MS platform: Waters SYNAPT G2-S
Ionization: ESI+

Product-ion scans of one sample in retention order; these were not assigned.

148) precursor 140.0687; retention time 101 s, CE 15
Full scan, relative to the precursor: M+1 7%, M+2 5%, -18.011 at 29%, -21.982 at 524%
mz,intensity
112.036,100
102.015,79
102.011,77
140.070,76
102.998,47
110.045,31

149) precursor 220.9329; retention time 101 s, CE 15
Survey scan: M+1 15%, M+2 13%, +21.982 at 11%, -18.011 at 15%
mz,intensity
138.962,100
156.944,61
105.980,57
156.976,52
120.954,45
116.970,43
132.965,42
163.925,39
122.945,37
147.900,28
191.005,28
178.918,26
150.926,25
219.100,25
142.955,24
129.075,23
145.914,20
107.048,20
203.084,18
218.903,18
147.080,17
118.030,17
172.203,17
118.922,17
178.075,16
108.043,16
209.774,16
196.970,14

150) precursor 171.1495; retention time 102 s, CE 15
mz,intensity
138.965,100
120.953,43
128.107,38
114.947,34
159.109,28
102.996,27
111.028,27
115.056,20
138.916,18
148.089,17
111.984,17
157.089,13
112.969,13
112.903,12
130.991,11
130.964,10

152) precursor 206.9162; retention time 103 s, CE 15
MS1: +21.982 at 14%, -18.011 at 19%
mz,intensity
146.984,100
120.952,95
116.944,89
172.933,85
118.995,75
120.966,73
148.911,66
128.944,64
100.850,63
104.971,63
147.901,63
155.869,62
130.923,52
110.102,49
132.908,49
178.171,49
132.967,45
192.894,42
138.990,41
148.903,39
165.915,38
192.140,38
128.949,32
159.072,32
148.919,32
133.014,31
147.080,30
148.960,29

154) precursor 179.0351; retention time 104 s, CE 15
mz,intensity
138.964,100
122.947,51
137.080,45
148.077,43
145.005,32
118.976,26
139.845,26
133.049,25
136.985,23
132.077,23
120.955,21
163.059,21
109.065,21
159.986,18
107.072,18
105.953,17
152.058,16
102.929,15
153.055,14
164.980,14
145.019,13
100.959,13
137.041,13
136.076,12
148.936,12
152.067,12
162.090,11
151.923,10

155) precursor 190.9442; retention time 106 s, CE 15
mz,intensity
134.014,100
133.016,95
146.060,94
151.024,91
107.047,88
121.009,66
110.020,58
134.896,58
150.913,48
154.965,42
119.115,40
116.933,38
122.950,38
176.959,36
129.069,29
135.018,29
133.011,26
176.953,25

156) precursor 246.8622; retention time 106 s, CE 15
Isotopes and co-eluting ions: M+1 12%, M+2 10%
mz,intensity
188.905,100
144.918,54
160.911,41
132.919,37
180.011,23
196.941,22
116.922,18
134.918,18
206.918,18
160.983,16
177.009,16
146.915,15
188.916,14
145.914,14
141.045,13
215.927,13
176.125,12
200.113,12
133.050,12
100.928,11
152.874,11
156.076,11
112.896,11
192.977,10
142.961,10
143.967,10
150.916,10
194.993,10

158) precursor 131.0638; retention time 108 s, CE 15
mz,intensity
107.648,100
131.063,89
113.916,87
104.755,65
103.226,61
121.286,52

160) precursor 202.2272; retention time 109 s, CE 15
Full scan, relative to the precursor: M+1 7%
mz,intensity
154.995,100
145.914,95
106.027,79
145.006,79
144.868,70
158.956,57
118.065,55
157.101,55
163.878,55
117.068,54
141.049,52
167.063,43
163.925,41
102.037,39
109.067,38
116.054,38
174.124,34
160.968,32
131.075,31
159.060,29
162.972,27

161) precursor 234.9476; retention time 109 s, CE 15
mz,intensity
200.916,100
148.077,74
130.985,73
136.018,57
218.969,57
174.975,54
218.962,53
113.054,52
132.961,52
154.921,51
135.093,44
132.913,43
218.977,42
138.058,41
180.005,39
130.920,38
165.094,38
174.933,38
128.894,36
175.054,33
178.965,32
219.919,32
201.091,32
200.924,30
193.065,30
179.010,29
193.929,29
192.935,28

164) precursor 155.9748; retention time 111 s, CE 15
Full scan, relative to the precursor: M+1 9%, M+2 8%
mz,intensity
114.948,100
141.053,39
132.959,38
152.976,38
113.964,37
100.935,34
153.914,26
136.160,20
122.947,17
111.984,16
141.046,14

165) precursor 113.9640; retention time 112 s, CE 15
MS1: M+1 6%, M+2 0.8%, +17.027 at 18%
mz,intensity
114.093,100
114.126,38

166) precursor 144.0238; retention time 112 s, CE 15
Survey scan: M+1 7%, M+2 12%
mz,intensity
121.010,100
103.954,78
127.053,63
128.066,55
105.955,35
121.005,23

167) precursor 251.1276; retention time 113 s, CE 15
mz,intensity
153.096,100
177.157,80
193.929,72
135.063,68
192.977,64
164.908,62
120.966,47
130.915,47
152.901,46
205.128,46
144.966,44
170.907,42
214.867,42
151.946,41
191.985,40
232.778,39
152.871,39
194.935,36
216.936,36
134.995,33
154.869,32
209.090,32
150.912,31
130.900,29
138.917,29
147.077,29
169.925,29
188.997,29

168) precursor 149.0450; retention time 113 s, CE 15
mz,intensity
131.063,100
133.016,68
134.994,64
133.011,49
131.067,33
149.044,32

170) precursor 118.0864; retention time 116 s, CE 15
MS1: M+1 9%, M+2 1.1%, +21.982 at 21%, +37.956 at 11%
mz,intensity
118.087,100
105.071,22
115.148,18
115.057,9

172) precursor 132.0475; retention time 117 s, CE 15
mz,intensity
132.047,100
116.028,40

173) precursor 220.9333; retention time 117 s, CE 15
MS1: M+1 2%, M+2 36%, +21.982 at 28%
mz,intensity
145.083,100
173.101,88
164.929,78
138.967,70
150.925,67
190.025,57
161.922,49
128.913,47
135.922,46
154.079,41
148.123,40
131.975,38
143.076,37
162.964,37
120.049,36
176.988,36
204.081,34
186.962,34
122.952,32
132.963,32
151.959,32
116.972,31
136.018,30
160.961,30
191.027,29
158.935,27
180.006,27
165.914,26

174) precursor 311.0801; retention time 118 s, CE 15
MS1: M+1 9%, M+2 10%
mz,intensity
150.988,100
251.014,97
118.939,81
192.886,80
186.879,60
102.978,56
254.900,50
176.913,49
187.883,47
180.922,41
293.886,41
208.965,40
208.911,39
166.946,37
235.906,37
202.136,36
210.881,36
251.894,34
142.906,33
220.864,33
236.965,33
128.952,31
146.972,31
180.869,31
231.230,29
128.874,27
174.945,27
204.830,27

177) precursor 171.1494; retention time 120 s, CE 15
mz,intensity
114.949,100
136.973,55
120.955,50
126.074,46
130.990,43
115.017,39
124.961,37
113.951,30
133.961,24
111.983,23
122.113,18
113.965,15
138.963,15
156.979,15

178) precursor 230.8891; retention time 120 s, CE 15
mz,intensity
149.015,100
132.905,96
199.086,71
172.935,54
144.932,51
152.869,49
160.917,47
160.094,39
164.885,39
136.932,37
151.903,34
189.935,34
128.944,30
149.906,30
198.908,28
185.114,25
132.916,22
120.981,21
202.111,21
136.975,20
148.968,20
152.903,20
174.016,18

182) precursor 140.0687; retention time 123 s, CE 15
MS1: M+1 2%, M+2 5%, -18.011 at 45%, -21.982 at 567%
mz,intensity
117.976,100
111.018,42
102.996,39
135.946,34
127.091,29
127.941,27
106.932,24

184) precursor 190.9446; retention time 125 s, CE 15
mz,intensity
107.048,100
135.043,76
118.084,74
114.949,73
144.019,48
147.040,45
149.045,41
168.922,41
175.055,41
132.905,38
108.957,25
133.016,25
174.090,24
116.945,24
135.038,22
159.165,22
109.850,19
149.030,19

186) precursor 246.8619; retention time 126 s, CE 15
mz,intensity
188.905,100
143.919,62
144.915,59
100.926,53
160.910,53
112.900,42
206.921,28
116.921,23
216.943,22
132.914,22
160.969,22
159.118,20
116.945,19
214.909,18
198.917,18
211.090,17
220.930,16
228.924,14
131.924,13
189.906,13
118.924,13
138.962,13
228.057,13
228.916,13
186.908,12
114.009,12
146.919,12
173.062,12

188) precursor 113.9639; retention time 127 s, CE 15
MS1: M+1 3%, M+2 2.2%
mz,intensity
113.967,100

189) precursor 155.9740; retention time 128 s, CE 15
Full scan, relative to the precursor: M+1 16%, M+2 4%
mz,intensity
101.115,100
141.069,88
138.975,63
110.956,63
132.955,62
115.956,60
147.008,56
143.075,54
144.081,32
114.022,31
100.958,29
114.949,29

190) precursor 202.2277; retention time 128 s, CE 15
mz,intensity
153.036,100
121.103,85
181.022,75
144.939,67
111.955,63
145.011,59
146.095,54
106.959,48
162.098,42
120.982,40
141.048,38
162.951,35
146.914,31
143.102,29

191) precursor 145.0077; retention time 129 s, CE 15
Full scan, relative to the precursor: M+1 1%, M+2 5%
mz,intensity
131.061,100
133.015,33
104.007,29

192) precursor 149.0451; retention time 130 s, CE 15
mz,intensity
131.063,100
133.013,47
106.964,26
108.052,21

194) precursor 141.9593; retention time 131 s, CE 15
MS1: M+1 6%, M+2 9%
mz,intensity
127.877,100
102.015,80
100.956,45
125.169,45
107.901,41
125.041,23
114.064,22

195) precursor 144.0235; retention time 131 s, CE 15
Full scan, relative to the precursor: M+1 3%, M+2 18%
mz,intensity
102.011,100
103.955,42
142.027,37

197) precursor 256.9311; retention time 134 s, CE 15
mz,intensity
140.070,100
198.930,90
132.977,48
239.015,34
171.865,33
120.989,23
156.970,22
119.062,22
153.070,20
241.138,19
139.865,18
123.117,18
229.150,17
127.057,15
171.930,15
113.908,14
133.077,14
174.130,14
197.895,14
145.872,12
122.948,11
132.089,11
166.086,11

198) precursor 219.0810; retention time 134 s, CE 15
mz,intensity
116.974,100
212.203,91
178.084,72
205.106,61
160.956,56
138.963,54
152.164,52
203.147,51
203.068,41
145.064,39
203.179,37
118.922,31
148.911,30
142.950,28
116.920,28
130.911,28
182.989,27
201.110,27
128.064,25
132.906,25
117.930,24
182.967,24
204.116,24
206.165,23
120.954,22
162.877,22
106.050,21
150.932,20

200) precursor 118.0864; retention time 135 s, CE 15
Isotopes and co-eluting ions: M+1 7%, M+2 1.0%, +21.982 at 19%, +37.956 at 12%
mz,intensity
118.087,100
106.325,13

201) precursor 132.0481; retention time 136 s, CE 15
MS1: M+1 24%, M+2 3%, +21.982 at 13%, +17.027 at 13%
mz,intensity
127.773,100
132.049,92
124.441,54
110.785,19
117.432,19
123.312,19

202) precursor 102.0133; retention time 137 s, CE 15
mz,intensity
101.117,100

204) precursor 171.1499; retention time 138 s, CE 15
mz,intensity
114.948,100
131.931,41
156.976,37
111.983,28
156.982,23
119.082,19
120.954,19
138.963,19
155.062,13
120.963,12
154.984,12

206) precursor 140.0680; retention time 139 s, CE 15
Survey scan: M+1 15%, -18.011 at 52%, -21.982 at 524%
mz,intensity
136.038,100
119.576,81
104.734,69

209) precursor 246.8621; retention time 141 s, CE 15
mz,intensity
188.907,100
144.915,33
191.084,20
144.961,20
208.917,20
160.914,18
229.093,18
219.082,17
136.988,15
126.902,12
200.940,12
164.967,11
175.114,11
116.921,11
216.074,10
166.908,9
149.049,8
186.953,8
187.114,8
124.918,8
138.967,8
168.075,8
216.036,7
192.981,7
230.019,7
142.958,7
163.925,6
184.861,5

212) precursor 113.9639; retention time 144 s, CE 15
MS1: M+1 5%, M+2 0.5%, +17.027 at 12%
mz,intensity
110.130,100
105.612,98
105.441,70
110.469,61
113.962,61
111.544,57
111.047,32

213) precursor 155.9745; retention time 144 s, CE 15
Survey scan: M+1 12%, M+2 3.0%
mz,intensity
146.185,100
122.941,54
132.057,54
132.958,46
115.948,42
128.081,38
137.963,34

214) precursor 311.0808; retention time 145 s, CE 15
mz,intensity
137.134,100
156.014,51
213.844,41
261.878,36
295.308,34
175.180,33
276.907,32
250.906,31
273.228,31
194.919,28
237.881,26
194.879,25
133.048,24
228.890,24
236.141,24
180.927,24
185.867,22
119.009,20
179.012,20
256.835,20
177.061,19
156.886,19
176.983,19
215.084,18
160.910,17
218.119,17
206.871,16
206.991,16

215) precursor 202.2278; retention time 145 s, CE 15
mz,intensity
159.093,100
159.102,70
185.072,68
120.983,52
122.035,48
124.939,41
115.054,39
145.910,38
186.952,34
185.920,32
188.107,32
169.048,30
160.918,29
131.995,26
133.013,26
145.063,26

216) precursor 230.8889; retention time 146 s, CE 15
mz,intensity
172.933,100
198.915,69
192.026,68
155.199,65
164.962,62
191.084,56
164.981,53
152.043,52
152.130,52
195.958,51
136.933,43
128.945,42
190.076,39
190.946,39
136.878,38
133.898,36
165.073,30
218.984,30
144.991,29
214.963,26
130.970,21
132.919,21
191.118,21
191.942,19
132.906,18

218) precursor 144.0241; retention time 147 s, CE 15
mz,intensity
115.054,100
137.151,44
129.049,36
101.999,31
127.056,31

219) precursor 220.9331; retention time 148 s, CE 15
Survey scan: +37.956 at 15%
mz,intensity
204.952,100
120.056,67
206.900,55
180.052,48
165.914,47
137.043,30
128.061,28
160.962,28
130.076,28
162.911,25
150.054,24
135.081,24
161.096,23
165.071,23
207.032,23
160.952,22
163.980,21
136.121,19
207.026,18
138.962,18
117.922,17
128.910,15
209.102,15
156.975,14
134.910,13
158.960,12
161.962,12

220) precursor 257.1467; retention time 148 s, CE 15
mz,intensity
140.069,100
186.885,98
194.909,76
172.932,74
115.051,65
198.928,64
157.895,61
103.000,59
200.079,56
135.067,53
163.993,52
118.922,48
199.936,47
129.004,45
159.082,44
198.920,44
244.128,39
216.929,38
175.057,36
196.904,33
215.995,32
129.882,30
151.989,30
120.970,29
198.111,28
114.964,21

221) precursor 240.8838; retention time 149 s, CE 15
mz,intensity
112.921,100
182.949,92
103.055,80
210.124,71
225.102,65
180.933,63
140.903,61
179.961,59
207.107,57
163.922,55
192.031,53
181.950,51
184.006,47
166.988,37
194.973,37
109.065,33
192.981,29
179.126,29

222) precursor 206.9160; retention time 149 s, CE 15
mz,intensity
132.904,100
109.078,67
119.091,60
122.994,51
120.956,50
134.890,46
178.132,46
148.024,40
100.950,38
133.045,37
120.951,28
156.977,26
133.895,25
149.047,23
145.923,22
128.946,21
133.907,21
170.927,20
147.902,18
150.915,18
160.909,18
156.089,17
195.070,15
122.979,14
127.895,14
137.062,14
169.150,14
104.960,14

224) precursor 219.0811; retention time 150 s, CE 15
mz,intensity
138.962,100
190.999,94
116.970,91
201.046,69
109.066,66
160.799,66
188.875,63
140.951,62
194.899,57
178.909,52
177.051,46
120.953,45
160.994,44
130.897,43
122.952,42
135.065,42
122.940,37
124.023,35
144.995,35
173.055,35
137.041,34
173.096,34
132.015,33
164.000,31
154.071,29
178.886,26
158.956,25
201.069,25

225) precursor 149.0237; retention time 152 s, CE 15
mz,intensity
131.060,100
147.334,60
134.063,54
